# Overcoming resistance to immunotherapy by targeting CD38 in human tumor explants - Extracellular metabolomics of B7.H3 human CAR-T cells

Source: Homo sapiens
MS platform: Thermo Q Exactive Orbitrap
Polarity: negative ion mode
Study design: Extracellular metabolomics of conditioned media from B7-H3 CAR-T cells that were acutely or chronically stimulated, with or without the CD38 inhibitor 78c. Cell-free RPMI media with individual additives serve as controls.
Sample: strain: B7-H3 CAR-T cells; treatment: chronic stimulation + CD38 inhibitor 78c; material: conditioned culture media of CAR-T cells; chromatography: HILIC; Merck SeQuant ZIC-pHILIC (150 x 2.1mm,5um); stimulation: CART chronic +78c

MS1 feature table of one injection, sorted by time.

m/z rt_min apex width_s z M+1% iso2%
293.051 5.28 9.4e5 16 - - -
230.066 5.28 4.5e5 51 - - -
391.081 5.28 3.3e5 11 - - -
172.987 5.28 2.8e5 15 - - -
133.999 5.30 2.8e5 14 - - -
285.024 5.30 2.7e5 25 - - -
134.993 5.30 2.5e5 17 - - -
247.045 5.32 7.7e5 40 - - -
91.017 5.32 4.1e5 10 - - -
413.083 5.34 1.9e6 46 1 25 -
195.013 5.34 6.6e5 22 - - -
463.035 5.34 5.0e5 33 - - -
136.028 5.34 3.2e5 17 - - -
110.024 5.36 1.3e6 32 - - -
130.080 5.36 1.1e6 22 - - -
160.061 5.36 5.1e5 52 - - -
241.035 5.36 5.1e5 37 - - -
170.996 5.36 4.4e5 67 - - -
197.005 5.36 3.1e5 15 - - -
236.032 5.36 2.7e5 9 - - -
126.019 5.36 2.5e5 18 - - -
390.130 5.36 2.5e5 17 - - -
257.030 5.38 9.9e5 37 - - -
288.107 5.38 4.2e5 17 - - -
140.035 5.38 3.5e5 54 - - -
183.029 5.38 2.9e5 36 - - -
296.099 5.38 2.6e5 20 - - -
355.135 5.38 2.5e5 9 - - -
248.973 5.38 2.5e5 15 - - -
237.124 5.40 2.5e6 54 - - -
130.081 5.40 2.2e6 19 - - -
142.050 5.40 1.5e6 48 - - -
100.985 5.40 1.3e6 254 - - -
75.008 5.40 5.6e5 21 - - -
263.051 5.40 5.4e5 11 - - -
137.024 5.40 5.0e5 31 - - -
103.999 5.40 4.2e5 56 - - -
207.077 5.40 3.6e5 16 - - -
230.120 5.40 3.3e5 7 - - -
162.960 5.40 3.0e5 8 - - -
